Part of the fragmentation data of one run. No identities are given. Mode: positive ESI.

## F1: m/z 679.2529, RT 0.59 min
<pre>
{619.445, 5}
{581.625, 4}
{485.038, 4}
{457.046, 5}
{447.696, 7}
{371.076, 5}
{366.138, 34}
{366.027, 5}
{365.137, 100}
{348.974, 4}
{344.754, 6}
{339.114, 4}
{338.110, 15}
{337.101, 77}
</pre>

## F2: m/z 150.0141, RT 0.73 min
<pre>
{150.013, 37}
{132.002, 12}
{106.038, 18}
{105.034, 100}
{105.006, 10}
{103.040, 19}
</pre>

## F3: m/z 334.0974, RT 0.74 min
<pre>
{334.094, 12}
{312.928, 6}
{280.895, 6}
{273.001, 5}
{242.002, 4}
{150.065, 20}
{149.060, 100}
{144.095, 5}
{105.036, 21}
{89.062, 4}
{75.022, 4}
</pre>

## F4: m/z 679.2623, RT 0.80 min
<pre>
{646.029, 5}
{531.820, 5}
{445.063, 4}
{367.142, 9}
{366.137, 14}
{365.137, 100}
{350.792, 4}
{338.106, 10}
{337.106, 57}
{326.889, 6}
{318.953, 5}
{295.982, 4}
{243.104, 7}
{140.926, 4}
</pre>

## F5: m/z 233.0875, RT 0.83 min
<pre>
{218.068, 47}
{209.079, 40}
{205.905, 33}
{203.934, 31}
{200.066, 29}
{197.009, 27}
{196.979, 35}
{192.946, 28}
{180.898, 41}
{170.952, 21}
{165.045, 38}
{105.034, 100}
</pre>

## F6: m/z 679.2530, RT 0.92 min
<pre>
{647.508, 6}
{554.142, 7}
{500.306, 6}
{400.775, 4}
{366.136, 15}
{365.136, 100}
{365.057, 4}
{338.106, 23}
{337.108, 56}
{337.055, 5}
{268.835, 5}
</pre>

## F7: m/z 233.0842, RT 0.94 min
<pre>
{230.085, 15}
{218.071, 11}
{215.020, 22}
{209.067, 100}
{208.966, 14}
{197.009, 18}
{196.213, 10}
{177.002, 9}
{163.077, 12}
{116.945, 12}
{106.037, 10}
{105.033, 81}
{99.046, 13}
{93.037, 11}
</pre>

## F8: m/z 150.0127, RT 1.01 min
<pre>
{150.010, 39}
{140.953, 25}
{132.002, 18}
{122.026, 22}
{106.037, 51}
{105.036, 100}
{104.996, 26}
{99.005, 17}
{77.039, 25}
{76.998, 24}
</pre>

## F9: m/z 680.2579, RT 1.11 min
<pre>
{585.029, 6}
{581.842, 6}
{502.709, 6}
{413.879, 6}
{396.840, 7}
{381.405, 6}
{367.144, 6}
{366.142, 27}
{365.135, 100}
{340.114, 5}
{339.117, 7}
{338.105, 10}
{337.104, 79}
{105.032, 6}
</pre>

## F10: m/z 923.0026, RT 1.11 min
<pre>
{923.016, 100}
{790.992, 21}
{789.992, 92}
{678.982, 17}
{677.985, 35}
{565.968, 16}
{545.959, 26}
{453.949, 18}
{339.942, 13}
{337.106, 16}
{321.929, 29}
{319.939, 20}
{248.913, 13}
{247.932, 32}
</pre>

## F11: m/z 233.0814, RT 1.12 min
<pre>
{233.079, 100}
{228.922, 6}
{218.065, 6}
{215.023, 16}
{209.067, 5}
{198.018, 5}
{197.011, 9}
{190.961, 5}
{179.004, 6}
{174.020, 5}
{160.996, 6}
{158.077, 6}
{122.018, 4}
{105.018, 4}
</pre>

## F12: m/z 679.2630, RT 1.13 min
<pre>
{511.981, 4}
{366.137, 22}
{365.138, 100}
{338.110, 9}
{337.105, 45}
</pre>

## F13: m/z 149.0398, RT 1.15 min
<pre>
{126.037, 10}
{106.035, 10}
{105.034, 100}
{99.003, 18}
{98.979, 9}
{97.059, 8}
{84.958, 8}
{77.028, 7}
</pre>

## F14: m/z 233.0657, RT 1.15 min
<pre>
{219.035, 42}
{215.018, 39}
{210.065, 51}
{209.070, 68}
{209.006, 40}
{197.167, 58}
{197.016, 100}
{163.071, 49}
{145.105, 35}
{106.034, 37}
{105.025, 32}
</pre>

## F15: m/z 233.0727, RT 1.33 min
<pre>
{231.066, 39}
{217.033, 39}
{215.020, 39}
{209.069, 36}
{197.008, 70}
{105.035, 100}
</pre>

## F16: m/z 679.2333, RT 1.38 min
<pre>
{367.162, 7}
{366.136, 21}
{365.983, 4}
{365.137, 100}
{339.112, 12}
{338.109, 12}
{337.105, 53}
{337.021, 5}
{304.783, 4}
{269.290, 5}
</pre>

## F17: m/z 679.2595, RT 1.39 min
<pre>
{638.452, 5}
{572.744, 5}
{512.339, 4}
{467.384, 5}
{367.145, 7}
{366.140, 26}
{365.134, 100}
{338.105, 14}
{337.103, 68}
{89.978, 5}
</pre>

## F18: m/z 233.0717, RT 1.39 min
<pre>
{229.998, 42}
{228.959, 30}
{215.134, 73}
{215.026, 100}
{194.954, 37}
{190.937, 33}
{179.006, 83}
{176.034, 30}
{168.925, 42}
{136.933, 40}
{114.971, 30}
{105.031, 53}
</pre>

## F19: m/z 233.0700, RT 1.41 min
<pre>
{218.072, 22}
{215.901, 22}
{215.035, 39}
{207.058, 16}
{199.055, 20}
{168.945, 25}
{158.925, 22}
{108.994, 25}
{107.086, 22}
{105.033, 100}
{84.960, 17}
</pre>

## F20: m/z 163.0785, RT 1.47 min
<pre>
{163.075, 100}
{118.009, 8}
{112.027, 9}
{104.989, 11}
{96.996, 6}
{85.028, 6}
</pre>

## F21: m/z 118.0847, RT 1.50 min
<pre>
{118.085, 100}
{115.959, 10}
{90.053, 11}
{76.931, 7}
</pre>

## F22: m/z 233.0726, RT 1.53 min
<pre>
{226.965, 19}
{218.070, 24}
{215.023, 34}
{210.070, 31}
{209.065, 100}
{207.019, 20}
{200.056, 19}
{197.014, 92}
{194.037, 16}
{146.989, 19}
{105.034, 46}
</pre>

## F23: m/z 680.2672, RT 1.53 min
<pre>
{607.528, 5}
{577.776, 4}
{524.495, 4}
{483.934, 4}
{367.146, 7}
{366.138, 26}
{366.096, 4}
{365.139, 100}
{337.105, 54}
{185.076, 4}
</pre>

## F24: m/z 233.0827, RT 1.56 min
<pre>
{233.079, 100}
{226.954, 6}
{215.022, 7}
{214.992, 4}
{209.060, 11}
{207.044, 3}
{197.009, 13}
{184.000, 3}
{179.007, 3}
{178.985, 4}
{160.991, 4}
{149.009, 5}
{105.031, 5}
{84.016, 5}
</pre>

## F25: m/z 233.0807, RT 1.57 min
<pre>
{233.077, 100}
{228.964, 10}
{227.110, 10}
{218.072, 17}
{209.063, 16}
{205.025, 8}
{205.003, 6}
{200.058, 9}
{171.027, 8}
{163.073, 5}
{154.940, 5}
{134.996, 5}
{105.036, 14}
{84.962, 8}
</pre>

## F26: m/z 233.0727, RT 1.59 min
<pre>
{220.786, 35}
{215.026, 97}
{210.935, 18}
{210.070, 31}
{209.067, 100}
{202.963, 18}
{197.013, 28}
{188.125, 23}
{178.988, 19}
{173.075, 21}
{159.050, 17}
{131.971, 29}
{127.004, 24}
{105.034, 67}
</pre>

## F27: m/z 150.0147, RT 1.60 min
<pre>
{126.034, 25}
{122.023, 19}
{110.011, 20}
{106.037, 13}
{105.035, 100}
{103.995, 18}
{91.054, 14}
</pre>

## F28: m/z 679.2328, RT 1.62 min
<pre>
{631.924, 5}
{622.814, 5}
{486.109, 5}
{367.141, 13}
{366.136, 30}
{365.138, 100}
{337.103, 53}
{289.047, 4}
{224.978, 4}
</pre>

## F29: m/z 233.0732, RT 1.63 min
<pre>
{228.955, 28}
{223.057, 28}
{220.067, 24}
{218.068, 71}
{215.028, 17}
{209.061, 48}
{203.019, 22}
{178.983, 22}
{174.967, 17}
{159.044, 25}
{146.975, 16}
{121.031, 23}
{105.034, 100}
{93.066, 17}
</pre>

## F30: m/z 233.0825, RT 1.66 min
<pre>
{218.075, 36}
{215.024, 33}
{209.065, 56}
{197.122, 13}
{197.010, 16}
{187.043, 18}
{172.945, 18}
{160.994, 15}
{145.923, 12}
{133.947, 28}
{117.994, 18}
{105.034, 100}
{101.035, 26}
{95.050, 12}
</pre>

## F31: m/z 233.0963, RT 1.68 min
<pre>
{228.969, 49}
{227.897, 33}
{222.024, 29}
{219.990, 49}
{218.072, 77}
{215.020, 71}
{209.963, 34}
{209.068, 100}
{202.043, 27}
{197.021, 36}
{181.019, 37}
{178.012, 46}
{163.026, 30}
{105.035, 36}
</pre>

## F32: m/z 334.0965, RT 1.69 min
<pre>
{334.094, 17}
{264.104, 5}
{151.068, 6}
{150.064, 22}
{149.059, 100}
{105.033, 13}
{96.055, 5}
</pre>

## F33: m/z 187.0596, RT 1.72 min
<pre>
{187.058, 53}
{181.975, 6}
{181.014, 9}
{173.039, 18}
{163.972, 16}
{163.117, 11}
{159.069, 17}
{155.042, 8}
{146.103, 5}
{137.985, 7}
{119.971, 8}
{114.027, 14}
{113.023, 100}
{112.999, 6}
</pre>

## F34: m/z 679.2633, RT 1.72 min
<pre>
{581.758, 4}
{552.882, 6}
{525.939, 4}
{514.079, 4}
{473.852, 4}
{367.145, 5}
{366.135, 11}
{365.136, 100}
{338.107, 10}
{337.102, 64}
</pre>

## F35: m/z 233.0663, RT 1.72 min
<pre>
{221.942, 37}
{218.071, 39}
{215.029, 100}
{210.945, 18}
{209.064, 36}
{179.003, 33}
{150.985, 19}
{121.025, 19}
{105.034, 94}
</pre>

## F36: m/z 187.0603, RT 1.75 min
<pre>
{187.058, 71}
{181.952, 6}
{173.045, 41}
{142.968, 5}
{127.038, 7}
{113.023, 100}
</pre>

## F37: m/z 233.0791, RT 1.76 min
<pre>
{233.078, 100}
{222.943, 4}
{218.069, 4}
{218.022, 5}
{215.019, 8}
{211.938, 4}
{210.068, 8}
{209.064, 13}
{199.013, 4}
{197.006, 4}
{190.942, 4}
{160.999, 3}
{149.028, 4}
{105.033, 14}
</pre>

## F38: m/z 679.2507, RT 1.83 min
<pre>
{614.978, 4}
{493.023, 4}
{366.136, 9}
{365.134, 100}
{338.108, 18}
{337.103, 43}
{321.985, 4}
</pre>

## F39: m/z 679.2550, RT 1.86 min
<pre>
{636.074, 4}
{626.939, 5}
{564.507, 4}
{462.911, 7}
{435.897, 5}
{368.150, 5}
{366.141, 19}
{366.096, 5}
{365.135, 100}
{338.108, 14}
{337.106, 61}
</pre>

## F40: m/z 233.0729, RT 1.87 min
<pre>
{233.076, 100}
{218.073, 5}
{214.997, 4}
{212.123, 5}
{209.064, 12}
{204.949, 3}
{178.987, 5}
{173.008, 4}
{168.924, 5}
{146.104, 5}
{105.034, 17}
{104.998, 3}
</pre>

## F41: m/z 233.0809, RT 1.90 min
<pre>
{233.078, 100}
{220.983, 6}
{218.070, 6}
{217.020, 5}
{216.911, 4}
{215.028, 12}
{209.067, 18}
{197.012, 5}
{191.875, 4}
{159.016, 3}
{149.009, 4}
{124.990, 4}
{119.003, 5}
{105.033, 14}
</pre>

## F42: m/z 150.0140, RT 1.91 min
<pre>
{150.013, 55}
{140.950, 14}
{138.047, 13}
{132.928, 11}
{128.020, 14}
{105.034, 100}
{77.038, 33}
</pre>

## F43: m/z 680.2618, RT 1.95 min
<pre>
{572.945, 5}
{564.913, 4}
{482.089, 4}
{396.310, 4}
{366.141, 21}
{365.137, 100}
{338.108, 10}
{337.106, 47}
{337.015, 4}
</pre>

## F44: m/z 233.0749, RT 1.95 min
<pre>
{229.991, 22}
{218.074, 61}
{215.021, 100}
{209.069, 93}
{199.969, 36}
{197.120, 24}
{196.982, 21}
{195.006, 32}
{190.964, 35}
{185.942, 22}
{179.025, 35}
{179.009, 27}
{150.016, 23}
{117.999, 29}
</pre>

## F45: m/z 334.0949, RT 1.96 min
<pre>
{315.127, 4}
{312.009, 5}
{301.007, 5}
{282.966, 4}
{233.074, 4}
{228.025, 4}
{198.110, 5}
{150.061, 10}
{149.060, 100}
{105.033, 6}
</pre>

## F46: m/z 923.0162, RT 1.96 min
<pre>
{923.010, 100}
{790.997, 9}
{789.987, 58}
{678.974, 12}
{677.972, 27}
{454.934, 8}
{453.955, 11}
{339.942, 10}
{321.933, 13}
{256.970, 9}
{248.910, 9}
{247.934, 14}
{246.922, 8}
{229.923, 10}
</pre>

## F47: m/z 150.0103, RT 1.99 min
<pre>
{150.012, 100}
{146.030, 15}
{134.967, 23}
{132.004, 51}
{128.018, 12}
{112.009, 27}
{106.072, 12}
{106.038, 19}
{105.032, 97}
{95.047, 19}
</pre>

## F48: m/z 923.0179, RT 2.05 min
<pre>
{923.009, 100}
{791.005, 14}
{789.989, 49}
{677.970, 29}
{565.965, 14}
{543.964, 8}
{453.950, 9}
{433.939, 8}
{431.943, 8}
{341.933, 16}
{321.932, 14}
{319.937, 10}
{247.936, 25}
{229.920, 15}
</pre>

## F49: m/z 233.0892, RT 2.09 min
<pre>
{218.076, 16}
{218.040, 30}
{215.023, 48}
{211.942, 15}
{209.063, 26}
{209.021, 42}
{198.000, 20}
{197.014, 19}
{179.005, 43}
{166.025, 20}
{160.996, 50}
{153.894, 31}
{124.990, 19}
{105.034, 100}
</pre>

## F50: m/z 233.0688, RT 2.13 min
<pre>
{218.077, 100}
{215.021, 98}
{209.069, 86}
{209.050, 39}
{198.021, 54}
{197.010, 43}
{163.073, 46}
{160.993, 55}
{160.964, 54}
{151.006, 36}
{138.096, 39}
{105.045, 50}
{105.026, 66}
{95.045, 52}
</pre>

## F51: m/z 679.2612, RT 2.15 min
<pre>
{367.136, 9}
{366.139, 36}
{365.138, 100}
{338.109, 13}
{337.109, 52}
</pre>

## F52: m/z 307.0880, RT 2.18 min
<pre>
{307.084, 100}
{252.919, 7}
{241.103, 10}
{241.068, 8}
{207.919, 7}
{204.042, 7}
{194.990, 6}
{186.035, 11}
{184.008, 13}
{148.053, 16}
{136.038, 7}
{124.087, 19}
{123.077, 13}
{113.134, 8}
</pre>

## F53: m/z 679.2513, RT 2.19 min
<pre>
{366.143, 18}
{365.137, 100}
{337.104, 53}
</pre>

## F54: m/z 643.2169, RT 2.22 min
<pre>
{533.099, 7}
{495.953, 8}
{467.995, 7}
{439.017, 7}
{404.064, 9}
{366.125, 12}
{365.139, 100}
{337.107, 8}
{325.196, 7}
{301.074, 16}
{155.117, 7}
{150.065, 9}
{105.029, 8}
{105.019, 7}
</pre>

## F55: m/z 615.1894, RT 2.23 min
<pre>
{558.471, 5}
{550.062, 7}
{528.115, 6}
{480.985, 5}
{455.776, 6}
{431.935, 5}
{370.965, 8}
{353.059, 5}
{338.107, 21}
{337.225, 6}
{337.104, 100}
{330.857, 6}
{301.082, 16}
{223.116, 6}
</pre>

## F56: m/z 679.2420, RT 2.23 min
<pre>
{366.139, 31}
{365.137, 100}
{338.109, 13}
{337.110, 45}
{243.100, 5}
</pre>

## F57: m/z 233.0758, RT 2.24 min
<pre>
{233.078, 100}
{228.909, 4}
{218.071, 5}
{215.023, 7}
{209.063, 21}
{203.062, 4}
{197.016, 8}
{173.064, 5}
{165.968, 3}
{163.060, 4}
{160.995, 4}
{105.034, 21}
</pre>

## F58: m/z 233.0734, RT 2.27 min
<pre>
{227.966, 21}
{220.056, 46}
{215.024, 58}
{209.936, 23}
{197.015, 51}
{182.975, 22}
{171.997, 28}
{168.010, 47}
{163.075, 32}
{105.033, 100}
</pre>

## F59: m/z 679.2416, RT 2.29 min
<pre>
{559.034, 6}
{511.958, 5}
{458.905, 4}
{367.138, 5}
{366.138, 25}
{366.098, 5}
{365.137, 100}
{338.112, 18}
{337.102, 79}
{321.940, 5}
{234.038, 4}
</pre>

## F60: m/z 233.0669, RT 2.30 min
<pre>
{227.954, 26}
{225.143, 24}
{218.070, 92}
{215.024, 30}
{211.932, 27}
{209.065, 100}
{197.012, 33}
{163.074, 47}
{159.040, 61}
{154.999, 48}
{153.019, 39}
{127.977, 35}
{105.031, 91}
</pre>

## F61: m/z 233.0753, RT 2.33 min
<pre>
{233.079, 100}
{229.912, 4}
{218.055, 4}
{216.021, 3}
{215.023, 8}
{212.047, 6}
{200.062, 8}
{197.016, 9}
{186.992, 6}
{181.983, 6}
{162.990, 6}
{160.988, 6}
{154.942, 3}
{105.031, 10}
</pre>

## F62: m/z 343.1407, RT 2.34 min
<pre>
{318.922, 4}
{304.302, 5}
{283.000, 5}
{246.968, 5}
{239.003, 4}
{202.115, 8}
{165.080, 6}
{164.075, 13}
{163.075, 100}
{149.064, 11}
{136.929, 5}
{105.033, 43}
</pre>

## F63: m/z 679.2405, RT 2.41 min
<pre>
{584.859, 5}
{578.008, 5}
{567.987, 5}
{529.051, 5}
{440.919, 4}
{368.259, 5}
{366.141, 34}
{365.136, 100}
{365.072, 5}
{338.104, 12}
{337.103, 54}
{290.797, 6}
{273.222, 5}
{105.035, 7}
</pre>

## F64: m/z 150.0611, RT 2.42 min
<pre>
{150.064, 53}
{133.065, 8}
{123.071, 8}
{122.020, 9}
{106.036, 27}
{105.035, 100}
{98.976, 6}
</pre>

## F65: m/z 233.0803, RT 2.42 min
<pre>
{233.079, 100}
{228.965, 5}
{220.943, 5}
{219.074, 4}
{218.069, 5}
{215.018, 5}
{209.069, 6}
{200.977, 4}
{200.253, 6}
{197.012, 11}
{179.005, 9}
{160.990, 4}
{158.995, 6}
{105.030, 21}
</pre>

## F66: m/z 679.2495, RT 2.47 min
<pre>
{406.958, 4}
{366.143, 8}
{365.134, 100}
{338.112, 10}
{337.105, 36}
{337.066, 5}
{266.880, 4}
</pre>

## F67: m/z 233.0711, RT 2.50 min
<pre>
{220.035, 28}
{215.019, 47}
{209.068, 93}
{199.018, 40}
{198.084, 28}
{197.014, 82}
{188.062, 27}
{184.976, 32}
{179.001, 70}
{176.941, 26}
{105.031, 100}
{84.952, 25}
{81.068, 30}
{79.053, 29}
</pre>

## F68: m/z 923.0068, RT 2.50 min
<pre>
{923.014, 100}
{790.994, 18}
{789.992, 72}
{677.980, 57}
{657.975, 12}
{565.964, 25}
{454.939, 10}
{453.947, 16}
{411.938, 9}
{321.927, 13}
{268.921, 10}
{247.936, 11}
{245.940, 9}
{185.946, 11}
</pre>

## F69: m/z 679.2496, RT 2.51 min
<pre>
{367.147, 7}
{366.183, 5}
{366.137, 10}
{365.135, 100}
{365.074, 6}
{338.106, 7}
{337.103, 49}
</pre>

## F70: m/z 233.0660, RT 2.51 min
<pre>
{228.018, 23}
{215.188, 24}
{215.025, 29}
{215.004, 25}
{214.922, 27}
{213.006, 26}
{209.065, 100}
{205.045, 33}
{197.006, 19}
{179.002, 24}
{116.986, 40}
{105.034, 89}
{75.990, 46}
</pre>

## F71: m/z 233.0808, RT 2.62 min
<pre>
{233.079, 100}
{215.019, 15}
{209.067, 5}
{207.049, 4}
{202.945, 3}
{199.977, 3}
{195.006, 4}
{189.971, 6}
{163.030, 5}
{160.990, 3}
{136.932, 4}
{122.103, 3}
{108.914, 5}
{105.035, 29}
</pre>

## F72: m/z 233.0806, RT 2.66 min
<pre>
{233.078, 100}
{230.944, 7}
{215.026, 22}
{209.057, 8}
{205.987, 5}
{201.003, 6}
{197.014, 8}
{166.947, 8}
{145.057, 8}
{128.050, 8}
{123.119, 6}
{117.999, 5}
{109.063, 5}
{105.034, 28}
</pre>

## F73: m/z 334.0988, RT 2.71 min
<pre>
{320.055, 4}
{315.124, 4}
{249.096, 4}
{197.013, 6}
{189.001, 4}
{150.062, 17}
{149.059, 100}
{105.034, 8}
</pre>

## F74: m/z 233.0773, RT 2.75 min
<pre>
{233.077, 100}
{221.013, 4}
{218.072, 12}
{216.027, 4}
{215.025, 13}
{215.000, 5}
{213.830, 4}
{209.069, 12}
{197.011, 12}
{190.100, 6}
{158.084, 4}
{151.969, 4}
{112.991, 3}
{105.042, 8}
</pre>

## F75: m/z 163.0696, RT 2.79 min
<pre>
{153.949, 10}
{131.026, 8}
{128.052, 8}
{115.054, 11}
{106.032, 9}
{105.033, 100}
{104.979, 6}
{101.099, 27}
</pre>

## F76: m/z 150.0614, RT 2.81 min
<pre>
{150.061, 64}
{134.981, 13}
{106.041, 15}
{105.033, 100}
{104.998, 11}
{99.004, 13}
</pre>

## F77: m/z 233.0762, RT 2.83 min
<pre>
{233.078, 100}
{218.071, 11}
{215.013, 5}
{209.056, 10}
{207.989, 5}
{201.078, 5}
{197.008, 13}
{188.985, 5}
{163.143, 5}
{163.038, 5}
{156.976, 5}
{123.081, 6}
{108.063, 6}
{105.034, 21}
</pre>

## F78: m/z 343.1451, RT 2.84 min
<pre>
{227.999, 5}
{215.015, 5}
{188.059, 4}
{164.076, 14}
{163.075, 100}
{160.987, 4}
{105.033, 28}
</pre>

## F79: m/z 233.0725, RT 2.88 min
<pre>
{218.069, 64}
{213.919, 36}
{209.081, 85}
{201.017, 85}
{200.083, 33}
{198.018, 73}
{190.969, 76}
{179.000, 100}
{169.082, 42}
{168.992, 47}
{164.077, 45}
{157.051, 51}
{143.970, 51}
{105.034, 96}
</pre>

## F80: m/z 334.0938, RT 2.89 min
<pre>
{334.098, 20}
{288.965, 5}
{285.110, 4}
{207.928, 5}
{150.063, 4}
{149.060, 100}
{149.033, 4}
{105.035, 11}
</pre>

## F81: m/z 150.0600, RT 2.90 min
<pre>
{150.064, 76}
{139.005, 15}
{136.165, 24}
{106.034, 52}
{105.034, 100}
{104.991, 17}
{104.055, 13}
{99.052, 22}
</pre>

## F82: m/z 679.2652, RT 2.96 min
<pre>
{366.145, 11}
{365.137, 100}
{337.104, 44}
</pre>

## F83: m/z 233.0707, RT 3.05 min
<pre>
{215.022, 97}
{213.079, 41}
{209.068, 100}
{205.940, 48}
{200.059, 49}
{197.015, 89}
{163.068, 27}
{105.033, 32}
</pre>

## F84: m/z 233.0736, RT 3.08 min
<pre>
{216.022, 29}
{215.025, 100}
{209.871, 37}
{209.064, 97}
{208.164, 31}
{191.104, 31}
{186.930, 27}
{163.074, 35}
{145.045, 69}
{136.934, 48}
{125.094, 42}
{123.040, 39}
{105.039, 94}
</pre>

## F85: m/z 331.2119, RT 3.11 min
<pre>
{331.210, 13}
{283.091, 5}
{205.129, 5}
{188.232, 4}
{175.979, 5}
{149.060, 100}
{105.033, 15}
</pre>

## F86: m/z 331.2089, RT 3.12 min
<pre>
{331.208, 81}
{269.048, 5}
{229.007, 5}
{213.949, 5}
{150.061, 10}
{149.059, 100}
{123.119, 4}
{105.034, 8}
</pre>

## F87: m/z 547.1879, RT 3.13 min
<pre>
{526.995, 5}
{510.087, 7}
{509.048, 5}
{417.028, 6}
{338.104, 27}
{337.105, 100}
{337.043, 5}
{296.906, 6}
{287.136, 5}
{234.085, 11}
{233.085, 15}
{215.018, 5}
{197.013, 7}
{161.061, 7}
</pre>

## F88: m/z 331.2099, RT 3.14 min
<pre>
{331.207, 100}
{329.194, 5}
{150.062, 7}
{149.059, 96}
</pre>

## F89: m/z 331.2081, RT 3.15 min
<pre>
{331.211, 100}
{329.196, 13}
{318.964, 3}
{230.081, 3}
{150.062, 10}
{149.059, 70}
{105.032, 9}
</pre>

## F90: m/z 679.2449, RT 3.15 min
<pre>
{522.425, 4}
{366.135, 19}
{365.136, 100}
{338.105, 7}
{337.103, 57}
</pre>

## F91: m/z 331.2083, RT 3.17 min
<pre>
{331.209, 100}
{329.201, 5}
{197.015, 4}
{150.060, 7}
{149.059, 95}
{105.031, 7}
</pre>

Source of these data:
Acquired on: maXis
Run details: run type: blank
Data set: Danone fermentation study
